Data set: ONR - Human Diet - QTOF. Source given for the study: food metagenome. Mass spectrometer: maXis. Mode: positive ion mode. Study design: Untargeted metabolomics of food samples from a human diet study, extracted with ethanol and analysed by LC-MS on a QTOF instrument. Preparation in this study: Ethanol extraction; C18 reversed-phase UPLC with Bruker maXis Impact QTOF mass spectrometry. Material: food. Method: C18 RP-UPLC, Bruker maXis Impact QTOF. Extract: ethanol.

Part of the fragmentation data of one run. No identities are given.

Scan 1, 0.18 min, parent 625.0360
331.9528 | 1
351.9592 | 1
393.9702 | 3
413.9771 | 2
415.9728 | 1
455.9863 | 2
475.9941 | 2
477.9889 | 4
540.0058 | 11
541.0092 | 2
558.0170 | 4
622.0287 | 100
623.0318 | 18

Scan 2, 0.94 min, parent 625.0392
331.9540 | 1
393.9706 | 2
413.9767 | 2
415.9741 | 1
455.9873 | 2
475.9925 | 2
477.9898 | 4
540.0059 | 11
541.0073 | 2
558.0169 | 3
622.0291 | 100
623.0318 | 17

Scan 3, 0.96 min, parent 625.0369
331.9548 | 2
351.9615 | 1
393.9709 | 2
413.9763 | 2
415.9719 | 1
455.9870 | 2
475.9943 | 3
477.9897 | 4
540.0061 | 11
541.0089 | 1
558.0166 | 4
622.0287 | 100
623.0318 | 17

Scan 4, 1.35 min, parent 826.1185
146.0591 | 2
188.0701 | 33
189.0732 | 5
203.0531 | 4
205.0964 | 16
206.0999 | 2
249.0591 | 2
540.0038 | 1
622.0287 | 100
623.0306 | 16
624.0317 | 2
644.0060 | 2

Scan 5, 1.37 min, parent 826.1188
146.0590 | 2
188.0699 | 36
189.0737 | 4
203.0525 | 6
205.0971 | 13
206.1004 | 3
249.0609 | 1
540.0076 | 2
622.0291 | 100
623.0323 | 17
624.0344 | 2
644.0038 | 2

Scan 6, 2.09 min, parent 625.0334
331.9535 | 1
393.9721 | 2
413.9768 | 1
415.9733 | 1
455.9870 | 2
475.9937 | 3
477.9883 | 4
540.0062 | 11
541.0070 | 1
558.0173 | 4
622.0287 | 100
623.0319 | 17

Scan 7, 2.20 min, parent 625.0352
331.9534 | 2
351.9601 | 1
393.9704 | 2
413.9767 | 2
415.9728 | 2
455.9882 | 2
475.9926 | 2
477.9893 | 5
540.0056 | 11
541.0073 | 2
558.0170 | 4
622.0289 | 100
623.0325 | 18

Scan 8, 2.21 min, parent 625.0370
331.9535 | 1
393.9712 | 2
413.9770 | 2
415.9716 | 1
455.9892 | 2
475.9933 | 2
477.9892 | 4
540.0056 | 11
541.0092 | 1
558.0170 | 4
622.0287 | 100
623.0319 | 17

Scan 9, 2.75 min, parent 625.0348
331.9531 | 1
393.9721 | 2
413.9773 | 1
415.9726 | 1
455.9864 | 2
475.9925 | 2
477.9900 | 5
540.0055 | 11
541.0076 | 1
558.0165 | 3
622.0287 | 100
623.0319 | 18

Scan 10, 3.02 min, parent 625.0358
331.9543 | 1
351.9597 | 1
393.9706 | 2
413.9774 | 2
415.9721 | 1
455.9875 | 2
475.9941 | 2
477.9890 | 4
540.0063 | 12
541.0082 | 1
558.0168 | 4
622.0285 | 100
623.0312 | 18

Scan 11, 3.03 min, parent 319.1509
111.0553 | 5
132.0433 | 8
140.0834 | 4
151.0595 | 4
230.0929 | 5
231.0763 | 27
232.0782 | 5
233.1393 | 7
257.1043 | 4
259.1189 | 36
260.1184 | 3
277.1288 | 100
278.1337 | 10
284.1136 | 22
285.1167 | 5
302.1259 | 18
303.1273 | 4
319.1499 | 8

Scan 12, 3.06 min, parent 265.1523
89.0379 | 4
98.9750 | 3
105.0694 | 2
117.0322 | 25
117.0699 | 1
119.0849 | 2
120.0826 | 2
131.0848 | 3
134.0351 | 5
145.0275 | 87
146.0320 | 8
149.0591 | 21
150.0626 | 1
158.0726 | 1
159.0777 | 3
177.0539 | 100
178.0579 | 6
248.1274 | 2

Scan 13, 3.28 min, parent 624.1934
177.0539 | 3
331.9547 | 1
393.9706 | 2
413.9764 | 2
415.9713 | 2
455.9870 | 2
475.9944 | 3
477.9880 | 4
540.0056 | 11
541.0079 | 1
558.0167 | 4
622.0283 | 100

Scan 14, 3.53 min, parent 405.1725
84.0828 | 5
86.0953 | 6
120.0816 | 6
129.1002 | 15
136.0748 | 7
147.1122 | 5
294.1818 | 9
405.1732 | 100

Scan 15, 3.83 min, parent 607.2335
189.0526 | 6
190.0600 | 6
419.1337 | 3
444.1772 | 7
445.1833 | 44
446.1878 | 10
447.1878 | 4
605.2215 | 60
607.2358 | 100

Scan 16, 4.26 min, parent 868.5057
135.0041 | 1
623.0350 | 1
644.0103 | 1
864.9623 | 3
868.5042 | 100

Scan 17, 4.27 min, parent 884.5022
135.0008 | 4
884.4982 | 100

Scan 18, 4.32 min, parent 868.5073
135.0016 | 2
868.5060 | 100

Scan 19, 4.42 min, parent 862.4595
132.9867 | 2
135.0001 | 1
445.2060 | 1
862.4613 | 100

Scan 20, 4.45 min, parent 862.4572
135.0040 | 4
622.0324 | 3
860.4529 | 3
862.4584 | 100

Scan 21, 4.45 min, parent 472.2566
231.1219 | 5
469.2383 | 5
472.2564 | 100

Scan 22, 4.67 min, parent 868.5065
866.4915 | 2
868.5060 | 100

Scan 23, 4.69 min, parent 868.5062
868.5059 | 100

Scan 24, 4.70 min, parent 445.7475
98.0968 | 5
372.7172 | 2
380.3272 | 2
398.3425 | 54
399.3437 | 8
445.7468 | 100

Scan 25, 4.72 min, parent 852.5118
852.5119 | 100

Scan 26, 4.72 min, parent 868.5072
868.5062 | 100

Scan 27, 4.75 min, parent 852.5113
850.5020 | 1
852.5110 | 100

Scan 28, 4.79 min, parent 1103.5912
169.1340 | 3
287.1699 | 4
425.2475 | 5
567.3758 | 6
1038.5601 | 4
1040.5656 | 3
1103.5944 | 100

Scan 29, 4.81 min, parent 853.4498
120.0820 | 85
165.0977 | 42
258.1066 | 64
259.0956 | 39
276.1272 | 100
277.1426 | 39
389.2183 | 35
422.7451 | 37
509.2725 | 37
518.2771 | 33
544.2903 | 41
600.8356 | 42
615.3461 | 37
826.4335 | 49
826.9338 | 54

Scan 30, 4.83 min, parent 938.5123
134.9999 | 1
189.0798 | 1
380.3299 | 1
398.3411 | 1
894.5269 | 5
895.5317 | 3
938.5127 | 100

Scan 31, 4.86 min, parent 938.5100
894.5167 | 13
895.5220 | 6
936.4177 | 5
938.5132 | 100

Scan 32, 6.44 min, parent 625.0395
331.9531 | 1
393.9698 | 3
413.9771 | 2
415.9713 | 2
455.9874 | 2
475.9948 | 2
477.9882 | 4
540.0052 | 11
541.0070 | 2
558.0165 | 4
622.0287 | 100
623.0313 | 17

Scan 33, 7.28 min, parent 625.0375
331.9537 | 2
351.9601 | 1
393.9710 | 3
413.9777 | 2
415.9726 | 2
455.9880 | 2
475.9941 | 3
477.9895 | 5
540.0065 | 11
541.0088 | 1
558.0172 | 4
622.0293 | 100
623.0323 | 17

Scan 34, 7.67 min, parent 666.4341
184.0732 | 100
185.0782 | 10
622.0184 | 8
666.4345 | 11

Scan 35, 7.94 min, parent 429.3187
80.9477 | 3
86.0920 | 3
149.0983 | 3
311.2931 | 17
429.3195 | 100

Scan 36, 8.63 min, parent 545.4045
283.2658 | 4
545.4028 | 100

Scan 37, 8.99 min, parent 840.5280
86.0959 | 7
95.0839 | 6
146.9799 | 39
184.0728 | 37
577.5271 | 19
578.5150 | 14
599.5029 | 25
600.5041 | 18
657.5807 | 36
658.5901 | 12
700.6208 | 5
723.4957 | 34
724.4910 | 15
782.5676 | 100
783.5715 | 42
784.5850 | 9
785.5859 | 5
840.5242 | 7

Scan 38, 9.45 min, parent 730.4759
123.0404 | 7
184.0722 | 100
185.0749 | 6
197.0784 | 5
727.4491 | 7
730.4795 | 39

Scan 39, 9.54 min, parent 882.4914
146.9797 | 4
184.0746 | 5
207.9976 | 9
283.0215 | 10
303.9828 | 6
305.9789 | 100
306.9839 | 8
307.9871 | 5
627.5248 | 6
880.5068 | 5
882.4921 | 25

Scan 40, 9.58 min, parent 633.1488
223.0633 | 5
225.0592 | 3
281.0510 | 2
283.0462 | 2
283.2642 | 2
284.0461 | 2
285.0120 | 3
288.0076 | 2
299.0672 | 2
301.0588 | 2
355.0705 | 7
356.0706 | 4
357.0663 | 12
358.0623 | 3
359.0231 | 2
359.0751 | 2
373.0991 | 3
633.1501 | 100

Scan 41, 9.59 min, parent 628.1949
207.0327 | 10
223.0622 | 49
225.0444 | 17
266.9979 | 21
267.9966 | 12
281.0531 | 21
285.0099 | 32
287.0089 | 10
297.0846 | 10
299.0607 | 24
341.0199 | 16
355.0696 | 100
356.0698 | 39
357.0693 | 18
359.0293 | 16
371.0981 | 21
372.0995 | 10
429.0931 | 11

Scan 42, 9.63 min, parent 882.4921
107.0830 | 5
146.9803 | 4
207.9974 | 9
283.0187 | 8
303.9861 | 7
305.9803 | 100
306.9858 | 17
307.9805 | 5
504.3465 | 5
578.5209 | 4
627.5300 | 8
782.5582 | 4
810.5887 | 5
879.5908 | 5
880.4883 | 6
880.6115 | 5
882.4886 | 45

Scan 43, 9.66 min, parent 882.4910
146.9819 | 7
184.0745 | 8
283.0190 | 13
303.9925 | 27
305.9790 | 100
306.9811 | 34
504.3389 | 6
605.5601 | 6
627.5276 | 6
810.5992 | 10
811.5973 | 13
879.4870 | 6
880.4897 | 6
882.4917 | 61

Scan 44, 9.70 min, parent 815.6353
86.0937 | 5
95.0866 | 5
109.1012 | 4
146.9809 | 15
184.0728 | 100
185.0763 | 11
186.0786 | 3
337.2770 | 5
628.5262 | 7
629.5486 | 10
631.5643 | 6
673.6119 | 60
674.6158 | 32
675.6270 | 12
811.6053 | 5
812.6062 | 7
813.6149 | 5
815.6385 | 9

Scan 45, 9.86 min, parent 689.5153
181.0857 | 5
184.8899 | 5
686.4385 | 5
689.5190 | 100

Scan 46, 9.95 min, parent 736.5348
184.0727 | 61
263.0850 | 4
433.2323 | 4
733.5543 | 11
734.5561 | 4
736.5339 | 100

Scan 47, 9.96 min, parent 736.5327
137.0586 | 2
184.0717 | 25
185.0761 | 2
265.1052 | 2
293.1688 | 2
433.2387 | 2
597.4805 | 2
598.4764 | 2
617.4607 | 2
733.5314 | 3
734.5652 | 2
736.5349 | 100

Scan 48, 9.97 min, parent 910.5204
246.9053 | 4
283.0181 | 15
305.9809 | 100
306.9810 | 19
307.9836 | 5
308.2004 | 5
544.6392 | 5
782.5779 | 4
908.5117 | 27
910.5208 | 29

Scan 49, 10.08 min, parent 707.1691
184.0723 | 2
223.0629 | 2
224.0623 | 2
225.0600 | 2
282.0536 | 2
283.0485 | 2
285.0099 | 2
299.0662 | 2
301.0590 | 2
355.0702 | 6
356.0708 | 3
357.0666 | 6
358.0671 | 1
361.0250 | 3
373.1018 | 2
431.0855 | 2
705.4951 | 1
707.1680 | 100

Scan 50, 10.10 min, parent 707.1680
184.0708 | 6
184.8875 | 3
185.0795 | 3
224.0653 | 2
225.0541 | 2
226.0465 | 2
268.9961 | 2
284.8088 | 2
285.0081 | 3
300.0618 | 3
301.0640 | 2
355.0725 | 5
356.0677 | 4
357.0663 | 3
373.1033 | 2
431.0858 | 2
705.4834 | 2
707.1694 | 100

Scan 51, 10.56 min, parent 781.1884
146.9815 | 10
184.0731 | 98
223.0635 | 9
281.0505 | 8
301.0618 | 6
343.0144 | 6
355.0688 | 21
356.0688 | 13
357.0655 | 14
358.0700 | 5
361.0264 | 6
371.0974 | 6
372.1013 | 6
373.0980 | 7
431.0866 | 5
599.5019 | 8
723.4922 | 7
781.1863 | 100

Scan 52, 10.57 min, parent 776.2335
184.0722 | 35
223.0641 | 25
224.0652 | 9
266.9973 | 11
281.0504 | 15
285.0063 | 13
297.0814 | 9
299.0589 | 25
300.0613 | 10
341.0199 | 15
355.0698 | 100
356.0695 | 24
357.0679 | 19
359.0275 | 31
360.0232 | 8
371.1010 | 28
372.0995 | 11
429.0869 | 23

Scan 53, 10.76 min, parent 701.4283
123.0406 | 6
181.0795 | 7
195.0962 | 5
203.0512 | 4
209.0800 | 5
237.1082 | 4
277.1433 | 3
359.0266 | 4
701.4315 | 100

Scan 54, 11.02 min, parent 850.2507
149.0436 | 10
223.0630 | 21
266.9996 | 15
281.0497 | 15
285.0095 | 17
299.0612 | 30
341.0168 | 12
355.0693 | 100
356.0696 | 38
357.0669 | 19
359.0291 | 24
360.0307 | 11
371.1028 | 35
372.1023 | 13
373.0942 | 7
429.0854 | 29
430.0890 | 13
445.1187 | 18

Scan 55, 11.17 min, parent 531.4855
124.0444 | 4
137.0565 | 4
195.0959 | 2
197.0757 | 3
255.1136 | 2
336.8000 | 2
363.7939 | 3
381.8057 | 2
408.7797 | 2
426.7985 | 3
451.7862 | 2
475.3462 | 2
528.2849 | 3
529.2601 | 3
529.3447 | 8
529.4080 | 8
531.4871 | 100

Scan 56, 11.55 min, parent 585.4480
123.0403 | 5
137.0524 | 2
151.0730 | 2
177.0872 | 2
181.0833 | 3
193.0822 | 2
237.1064 | 2
251.0986 | 2
281.1440 | 2
283.1129 | 3
529.3895 | 6
530.3906 | 2
582.4034 | 2
583.3816 | 3
583.4395 | 2
583.4870 | 2
585.4493 | 100

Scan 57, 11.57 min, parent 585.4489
90.9766 | 4
123.0408 | 8
181.0857 | 7
193.0879 | 4
195.1006 | 4
209.0757 | 4
267.1179 | 4
279.1189 | 3
279.1542 | 3
283.1149 | 5
293.1349 | 3
329.1558 | 3
529.3823 | 6
582.3637 | 4
583.2747 | 3
583.3602 | 3
583.3983 | 5
585.4478 | 100

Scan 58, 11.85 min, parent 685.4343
123.0379 | 1
181.0478 | 1
181.0846 | 1
191.0314 | 1
195.0705 | 1
237.1064 | 1
251.1224 | 1
255.1149 | 1
267.1167 | 1
283.1129 | 1
323.1473 | 1
341.1613 | 1
683.3524 | 1
683.4341 | 3
683.5953 | 1
685.4360 | 100

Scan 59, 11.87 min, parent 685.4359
685.4358 | 100

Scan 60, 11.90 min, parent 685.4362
685.4361 | 100

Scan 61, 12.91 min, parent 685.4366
123.0393 | 5
181.0841 | 5
183.0616 | 5
197.0780 | 6
209.0797 | 5
221.1197 | 4
251.0895 | 5
251.1253 | 7
255.1139 | 4
329.1523 | 9
369.1920 | 4
683.3389 | 10
683.4407 | 18
685.4366 | 100

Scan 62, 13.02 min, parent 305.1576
167.9941 | 4
193.0835 | 3
212.2379 | 4
249.1101 | 3
303.1400 | 22
305.1573 | 100

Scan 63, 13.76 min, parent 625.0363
331.9539 | 1
393.9713 | 2
413.9772 | 2
415.9714 | 1
455.9876 | 2
475.9934 | 2
477.9903 | 4
540.0059 | 11
541.0098 | 1
558.0179 | 3
622.0287 | 100
623.0313 | 16

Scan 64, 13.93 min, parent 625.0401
331.9543 | 1
393.9703 | 2
413.9756 | 2
415.9727 | 1
455.9880 | 2
475.9936 | 2
477.9890 | 4
540.0056 | 11
541.0099 | 1
558.0167 | 3
622.0288 | 100
623.0314 | 17

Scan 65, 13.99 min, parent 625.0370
331.9545 | 1
393.9715 | 2
413.9761 | 1
415.9738 | 1
455.9880 | 2
475.9934 | 2
477.9898 | 4
540.0065 | 11
541.0090 | 1
558.0176 | 3
622.0288 | 100
623.0319 | 17

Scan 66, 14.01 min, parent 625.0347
331.9544 | 1
393.9707 | 3
413.9772 | 2
415.9735 | 2
455.9869 | 2
475.9947 | 3
477.9893 | 4
540.0057 | 12
541.0089 | 1
558.0172 | 4
622.0284 | 100
623.0323 | 18
